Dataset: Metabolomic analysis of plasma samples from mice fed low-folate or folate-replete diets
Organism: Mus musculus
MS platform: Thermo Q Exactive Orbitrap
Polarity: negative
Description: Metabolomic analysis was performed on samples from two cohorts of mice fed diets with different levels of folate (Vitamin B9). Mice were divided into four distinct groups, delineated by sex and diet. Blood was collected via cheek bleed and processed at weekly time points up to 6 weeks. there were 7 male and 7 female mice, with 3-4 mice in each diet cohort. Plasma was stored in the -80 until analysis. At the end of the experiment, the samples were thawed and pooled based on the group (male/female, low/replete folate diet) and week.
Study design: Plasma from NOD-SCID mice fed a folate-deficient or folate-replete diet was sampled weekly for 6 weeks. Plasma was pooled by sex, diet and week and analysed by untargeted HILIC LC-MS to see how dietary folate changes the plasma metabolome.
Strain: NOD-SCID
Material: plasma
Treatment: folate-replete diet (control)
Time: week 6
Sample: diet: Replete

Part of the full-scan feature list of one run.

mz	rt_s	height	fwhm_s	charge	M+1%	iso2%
552.803	659	3.6e4	22	-	-	-
230.992	660	7.7e4	11	-	-	-
525.994	660	5.0e4	28	-	-	-
450.839	660	4.4e4	25	-	-	-
189.004	660	4.3e4	9	-	-	-
386.970	662	1.8e5	7	-	-	-
274.026	662	1.7e5	7	-	-	-
308.993	662	1.5e5	9	-	-	-
335.043	662	6.3e4	9	-	-	-
318.878	662	5.0e4	35	-	-	-
352.862	662	4.5e4	20	-	-	-
214.883	662	3.6e4	35	-	-	-
232.911	662	3.5e4	16	-	-	-
80.965	663	2.8e5	64	-	-	-
316.955	663	2.7e5	15	-	-	-
133.055	663	1.3e5	6	-	-	-
133.025	663	4.8e4	9	-	-	-
154.996	663	4.2e4	11	-	-	-
133.010	664	3.1e5	5	-	-	-
356.863	664	2.2e5	34	-	-	-
252.974	664	1.1e5	12	-	-	-
230.913	664	5.8e4	13	-	-	-
460.836	664	4.5e4	18	-	-	-
77.970	664	4.0e4	103	-	-	-
135.021	664	3.9e4	13	-	-	-
401.070	664	3.9e4	11	-	-	-
116.935	665	8.5e4	228	-	-	-
280.910	665	7.9e4	36	-	-	-
315.958	665	6.8e4	18	-	-	-
456.847	665	6.6e4	26	-	-	-
117.008	665	4.8e4	12	-	-	-
133.031	665	4.3e4	11	-	-	-
216.136	665	4.0e4	14	-	-	-
384.973	665	3.5e4	56	-	-	-
308.058	666	2.7e5	48	-	-	-
235.992	666	1.2e5	22	-	-	-
133.056	666	1.0e5	7	-	-	-
74.991	666	9.2e4	19	-	-	-
200.944	666	7.0e4	50	-	-	-
394.932	666	5.9e4	16	-	-	-
554.826	666	4.8e4	25	-	-	-
416.829	666	4.4e4	43	-	-	-
418.855	666	3.7e4	13	-	-	-
118.952	667	1.4e5	74	-	-	-
313.970	667	1.1e5	15	-	-	-
392.944	667	1.1e5	18	-	-	-
396.855	667	1.1e5	27	-	-	-
476.821	667	8.2e4	36	-	-	-
294.906	667	7.2e4	27	-	-	-
434.852	667	5.4e4	27	-	-	-
216.917	667	5.1e4	43	-	-	-
134.926	667	3.8e4	11	-	-	-
105.019	669	1.5e5	41	-	-	-
424.050	669	1.5e5	21	-	-	-
358.888	669	1.2e5	38	-	-	-
156.937	669	6.2e4	24	-	-	-
152.928	669	5.4e4	38	-	-	-
340.877	669	5.0e4	39	-	-	-
371.067	669	3.9e4	96	-	-	-
391.947	669	3.6e4	12	-	-	-
125.900	670	3.4e5	116	-	-	-
434.814	670	3.9e4	18	-	-	-
436.866	670	3.6e4	36	-	-	-
335.158	671	8.5e4	11	-	-	-
238.911	671	6.6e4	39	-	-	-
176.943	671	5.7e4	73	-	-	-
332.891	671	4.4e4	16	-	-	-
258.992	672	2.0e5	16	-	-	-
405.129	672	5.2e4	11	-	-	-
187.109	672	5.1e4	11	-	-	-
358.870	672	3.9e4	31	-	-	-
307.152	673	1.7e5	12	1	12	-
374.848	673	1.7e5	14	1	17	-
96.978	673	1.5e5	18	-	-	-
220.900	673	9.8e4	35	-	-	-
260.911	673	9.5e4	54	-	-	-
198.866	673	4.8e4	78	-	-	-
421.067	675	1.3e5	16	1	13	-
428.017	675	4.4e4	32	-	-	-
293.136	675	4.2e4	11	-	-	-
230.997	676	1.1e5	13	-	-	-
372.859	676	9.9e4	27	-	-	-
175.947	676	9.4e4	34	-	-	-
260.893	676	6.3e4	47	-	-	-
298.878	676	5.6e4	44	-	-	-
136.962	676	5.6e4	64	-	-	-
76.970	677	4.6e5	61	-	-	-
261.008	677	3.9e5	15	1	12	-
276.896	677	1.7e5	39	-	-	-
75.009	677	1.2e5	34	-	-	-
313.891	677	1.1e5	31	-	-	-
408.880	677	8.2e4	31	1	26	-
439.098	677	8.0e4	9	-	-	-
217.036	677	4.9e4	8	-	-	-
103.999	677	3.8e4	50	-	-	-
203.104	678	1.5e5	11	-	-	-
232.131	678	8.7e4	17	-	-	-
380.870	678	5.5e4	34	-	-	-
229.047	678	5.0e4	19	-	-	-
328.938	679	8.6e4	12	-	-	-
390.955	679	5.2e4	11	-	-	-
135.025	679	3.8e4	11	-	-	-
338.888	680	1.3e5	45	1	18	-
289.116	680	9.0e4	11	-	-	-
337.892	680	4.3e4	39	-	-	-
388.967	682	2.1e5	14	1	15	-
235.914	682	1.1e5	38	-	-	-
158.944	682	9.6e4	73	-	-	-
310.989	682	9.4e4	14	-	-	-
228.997	682	8.7e4	14	-	-	-
466.944	682	8.0e4	13	-	-	-
356.899	682	6.9e4	40	-	-	-
239.004	682	5.8e4	14	-	-	-
387.970	682	5.0e4	12	-	-	-
348.956	682	4.5e4	8	-	-	-
152.987	683	1.6e5	11	-	-	-
182.997	683	8.9e4	14	-	-	-
317.100	683	6.3e4	9	-	-	-
289.105	684	8.4e4	8	-	-	-
252.147	684	5.1e4	26	-	-	-
104.036	684	4.9e4	12	-	-	-
214.940	684	4.4e4	53	-	-	-
189.052	685	1.0e5	13	-	-	-
403.148	685	9.5e4	11	-	-	-
236.911	685	7.1e4	36	-	-	-
254.921	685	6.4e4	44	-	-	-
348.913	685	6.2e4	40	-	-	-
314.889	685	5.9e4	32	-	-	-
201.136	686	1.0e5	15	-	-	-
356.100	686	4.2e4	12	-	-	-
196.929	688	1.2e5	69	-	-	-
241.980	688	1.1e5	13	-	-	-
271.991	688	7.1e4	12	-	-	-
136.950	688	6.2e4	79	-	-	-
176.020	688	5.9e4	11	-	-	-
262.964	688	4.9e4	14	-	-	-
330.903	689	2.7e5	36	1	15	-
139.007	689	1.9e5	64	-	-	-
294.881	689	1.5e5	35	-	-	-
253.924	689	8.8e4	37	1	24	-
225.008	689	7.5e4	13	-	-	-
286.014	689	6.5e4	51	-	-	-
219.136	689	5.5e4	11	-	-	-
176.944	689	5.3e4	22	-	-	-
278.921	689	4.5e4	40	-	-	-
416.866	689	4.1e4	30	-	-	-
426.891	689	3.9e4	37	-	-	-
390.869	690	1.6e5	32	-	-	-
337.001	690	6.1e4	8	-	-	-
378.982	690	4.6e4	8	-	-	-
309.081	690	3.7e4	25	-	-	-
567.025	691	4.6e4	11	-	-	-
357.001	691	3.6e4	12	-	-	-
523.059	692	9.2e4	12	-	-	-
545.042	692	6.5e4	11	-	-	-
175.037	692	5.6e4	9	-	-	-
430.081	692	4.0e4	11	-	-	-
448.067	692	3.5e4	12	-	-	-
429.089	693	2.6e5	12	-	-	-
432.093	693	1.2e5	11	-	-	-
132.031	693	7.6e4	11	-	-	-
450.067	693	4.6e4	8	-	-	-
469.046	695	7.0e4	11	-	-	-
304.062	695	5.4e4	12	-	-	-
554.139	695	5.1e4	11	-	-	-
184.986	696	3.4e5	19	-	-	-
303.084	696	2.9e5	11	1	10	-
447.064	696	2.4e5	13	-	-	-
285.073	696	1.5e5	10	-	-	-
226.942	696	9.5e4	12	-	-	-
246.062	696	8.0e4	11	-	-	-
203.057	696	5.7e4	14	-	-	-
242.115	696	4.5e4	10	-	-	-
158.083	696	4.4e4	10	-	-	-
192.920	696	4.2e4	61	-	-	-
144.111	696	3.9e4	40	-	-	-
286.913	697	4.7e4	39	-	-	-
275.089	698	3.3e5	10	1	11	-
90.019	698	2.5e5	25	-	-	-
306.077	698	1.2e5	47	-	-	-
213.986	698	9.2e4	12	-	-	-
367.029	698	4.9e4	10	-	-	-
163.074	698	3.5e4	54	-	-	-
372.067	699	4.8e4	13	-	-	-
324.130	699	4.4e4	10	-	-	-
302.148	701	3.3e5	12	1	10	-
310.903	701	9.3e4	53	-	-	-
390.042	701	5.8e4	10	-	-	-
372.119	701	5.7e4	10	-	-	-
296.123	702	8.8e4	11	-	-	-
125.025	703	5.8e4	36	-	-	-
394.101	703	3.7e4	12	-	-	-
237.125	704	3.4e5	78	-	-	-
292.892	704	1.4e5	52	-	-	-
154.063	704	9.9e4	61	-	-	-
261.073	704	4.9e4	10	-	-	-
351.058	705	2.7e5	11	1	15	-
289.068	705	7.9e4	10	-	-	-
381.204	705	3.6e4	85	-	-	-
887.566	707	1.2e5	57	-	-	-
209.031	707	8.0e4	11	-	-	-
271.058	707	5.9e4	8	-	-	-
256.896	707	5.5e4	57	-	-	-
252.984	708	3.8e5	10	-	-	-
330.961	708	1.6e5	11	1	12	-
260.126	708	1.5e5	11	-	-	-
251.987	708	9.9e4	11	-	-	-
118.999	708	9.2e4	11	-	-	-
329.965	708	4.9e4	8	-	-	-
408.939	708	4.8e4	11	-	-	-
236.922	708	4.4e4	44	-	-	-
79.957	710	5.6e4	8	-	-	-
217.072	710	4.1e4	51	-	-	-
155.947	711	6.1e4	51	-	-	-
360.870	711	5.3e4	53	-	-	-
246.992	711	3.7e4	14	-	-	-
146.046	712	9.3e4	12	-	-	-
298.914	712	6.2e4	34	-	-	-
122.968	714	7.5e4	44	-	-	-
210.932	714	5.2e4	62	-	-	-
277.145	714	3.9e4	62	-	-	-
224.916	715	7.8e4	58	-	-	-
230.982	715	5.9e4	13	-	-	-
238.128	715	5.9e4	75	-	-	-
231.089	715	4.1e4	20	-	-	-
181.088	715	3.5e4	86	-	-	-
151.040	716	3.5e5	18	1	9	-
186.000	716	1.2e5	12	-	-	-
870.593	716	8.9e4	83	-	-	-
74.994	716	4.1e4	62	-	-	-
252.979	717	1.9e5	11	1	14	-
79.957	717	1.4e5	13	-	-	-
188.940	717	5.6e4	31	-	-	-
199.979	717	4.7e4	8	-	-	-
292.972	717	4.4e4	13	-	-	-
350.957	717	4.3e4	11	-	-	-
268.953	718	5.6e4	13	-	-	-
482.941	718	5.5e4	14	-	-	-
261.944	718	4.2e4	15	-	-	-
319.929	718	3.8e4	11	-	-	-
219.172	718	3.7e4	64	-	-	-
386.183	718	3.5e4	36	-	-	-
221.952	720	1.9e5	12	-	-	-
276.932	720	7.2e4	49	-	-	-
187.025	720	5.7e4	9	-	-	-
202.974	720	4.5e4	14	-	-	-
136.008	721	1.7e5	15	-	-	-
205.973	721	1.4e5	14	-	-	-
200.969	721	1.2e5	14	-	-	-
168.982	721	1.1e5	12	-	-	-
112.937	721	9.6e4	14	-	-	-
335.903	721	4.1e4	40	-	-	-
74.007	721	3.7e4	15	-	-	-
633.131	722	1.0e5	12	-	-	-
257.925	722	6.6e4	37	-	-	-
848.604	722	5.2e4	61	-	-	-
120.013	722	3.9e4	21	-	-	-
258.921	723	2.0e5	55	-	-	-
313.005	723	8.9e4	12	-	-	-
236.024	723	8.0e4	9	-	-	-
145.099	723	5.0e4	24	-	-	-
166.975	723	4.9e4	12	-	-	-
677.095	723	3.5e4	12	-	-	-
886.560	724	2.5e5	69	-	-	-
305.070	724	1.9e5	11	-	-	-
308.073	724	1.7e5	12	2	23	-
614.152	724	1.1e5	11	-	-	-
655.112	724	6.0e4	12	-	-	-
616.154	724	4.8e4	12	-	-	-
871.596	724	4.6e4	47	-	-	-
661.120	724	4.5e4	13	-	-	-
337.899	724	4.1e4	32	-	-	-
180.959	724	3.7e4	40	-	-	-
639.138	725	1.1e5	12	-	-	-
888.571	725	4.5e4	50	-	-	-
204.914	725	4.3e4	30	-	-	-
282.008	725	4.0e4	18	-	-	-
861.557	725	4.0e4	50	-	-	-
208.935	727	1.1e5	58	-	-	-
228.933	727	5.0e4	34	-	-	-
233.925	727	4.5e4	20	-	-	-
280.904	727	4.3e4	48	-	-	-
173.958	728	1.3e5	43	-	-	-
174.955	728	8.6e4	45	-	-	-
156.944	728	6.7e4	40	-	-	-
220.937	728	6.2e4	32	-	-	-
206.047	728	5.1e4	42	-	-	-
134.973	728	5.1e4	43	-	-	-
94.984	728	3.6e4	17	-	-	-
289.950	729	4.7e4	10	-	-	-
328.926	729	4.4e4	39	-	-	-
140.979	729	4.0e4	45	-	-	-
232.925	730	2.5e5	52	-	-	-
198.955	730	1.6e5	72	-	-	-
366.928	730	1.3e5	8	1	21	-
287.954	730	1.2e5	10	-	-	-
270.940	730	1.0e5	10	-	-	-
162.961	730	8.3e4	38	-	-	-
209.976	730	5.9e4	10	-	-	-
348.917	730	5.3e4	8	-	-	-
288.950	731	4.4e5	8	-	-	-
210.973	731	2.2e5	10	-	-	-
336.899	731	1.5e5	53	-	-	-
340.932	731	1.4e5	8	1	16	-
262.954	731	9.2e4	8	-	-	-
554.126	731	8.9e4	11	1	21	-
194.940	731	7.4e4	33	-	-	-
373.040	731	5.8e4	7	-	-	-
365.932	731	3.6e4	8	-	-	-
80.965	733	2.8e5	25	-	-	-
139.007	733	1.5e5	7	-	-	-
194.906	733	8.5e4	21	-	-	-
406.904	733	4.9e4	32	-	-	-
116.929	733	3.6e4	70	-	-	-
238.901	734	6.9e4	6	-	-	-
236.912	734	6.2e4	5	-	-	-
247.058	734	5.9e4	7	-	-	-
390.983	734	3.7e4	18	-	-	-
270.926	735	2.7e5	5	-	-	-
348.904	735	2.6e5	5	-	-	-
330.893	735	1.9e5	7	-	-	-
158.935	735	1.3e5	6	-	-	-
216.919	735	1.3e5	6	-	-	-
260.874	735	9.2e4	5	-	-	-
336.869	735	7.2e4	7	-	-	-
374.900	735	6.9e4	5	-	-	-
229.003	735	5.1e4	7	-	-	-
296.923	735	4.2e4	5	-	-	-
224.907	735	3.9e4	5	-	-	-
218.945	736	1.6e5	5	-	-	-
238.892	736	1.5e5	6	-	-	-
254.912	736	1.4e5	7	-	-	-
253.915	736	1.2e5	6	-	-	-
449.025	736	1.2e5	5	-	-	-
356.890	736	6.1e4	6	-	-	-
278.912	736	5.2e4	20	-	-	-
176.934	737	1.3e5	11	-	-	-
216.898	737	7.1e4	14	-	-	-
218.914	737	5.5e4	6	-	-	-
320.884	737	5.3e4	8	-	-	-
232.875	737	5.0e4	16	-	-	-
374.854	737	4.5e4	11	-	-	-
547.947	737	3.7e4	11	-	-	-
456.809	739	3.0e5	13	-	-	-
132.868	739	2.7e5	21	-	-	-
338.855	739	1.3e5	13	-	-	-
175.937	739	1.0e5	11	-	-	-
294.887	739	9.9e4	14	-	-	-
472.783	739	9.0e4	9	-	-	-
136.863	739	8.7e4	12	-	-	-
152.918	739	6.9e4	23	-	-	-
314.878	740	2.1e5	11	-	-	-
254.904	740	1.1e5	12	-	-	-
217.909	740	7.3e4	12	-	-	-
576.759	740	7.0e4	11	-	-	-
396.826	740	6.7e4	9	-	-	-
259.840	740	4.1e4	6	-	-	-
256.891	740	3.9e4	8	-	-	-
169.124	740	3.8e4	12	-	-	-
195.927	741	4.3e5	11	-	-	-
218.906	741	3.6e5	13	-	-	-
254.895	741	3.5e5	8	-	-	-
232.884	741	2.6e5	13	-	-	-
115.077	741	2.2e5	78	-	-	-
134.865	741	1.7e5	15	-	-	-
352.834	741	1.5e5	12	-	-	-
79.957	741	1.2e5	11	-	-	-
406.016	741	1.2e5	12	-	-	-
136.940	741	9.7e4	16	-	-	-
156.927	741	8.4e4	11	-	-	-
218.914	741	5.8e4	9	-	-	-
414.821	741	5.0e4	6	-	-	-
592.732	741	4.9e4	8	-	-	-
205.160	741	4.8e4	54	-	-	-
358.869	741	4.5e4	11	-	-	-
185.893	741	4.5e4	8	-	-	-
332.838	741	4.1e4	9	-	-	-
208.098	741	3.8e4	35	-	-	-
330.852	741	3.7e4	13	-	-	-
97.960	742	3.0e5	9	-	-	-
846.594	742	2.2e5	229	-	-	-
292.895	742	1.4e5	8	-	-	-
276.877	742	1.3e5	9	-	-	-
280.891	742	6.7e4	9	-	-	-
570.742	742	5.2e4	11	-	-	-
178.913	742	4.5e4	6	-	-	-
186.116	742	3.8e4	18	-	-	-
356.834	742	3.5e4	7	-	-	-
330.843	743	2.8e5	12	-	-	-
138.971	743	2.4e5	11	-	-	-
194.869	743	2.1e5	180	-	-	-
308.049	743	2.0e5	16	-	-	-
96.935	743	1.1e5	11	-	-	-
238.880	743	9.0e4	13	-	-	-
199.000	743	8.0e4	50	-	-	-
434.827	743	7.9e4	12	-	-	-
236.894	743	6.5e4	12	-	-	-
412.843	743	5.8e4	12	-	-	-
194.857	743	5.3e4	11	-	-	-
198.928	743	4.4e4	9	-	-	-
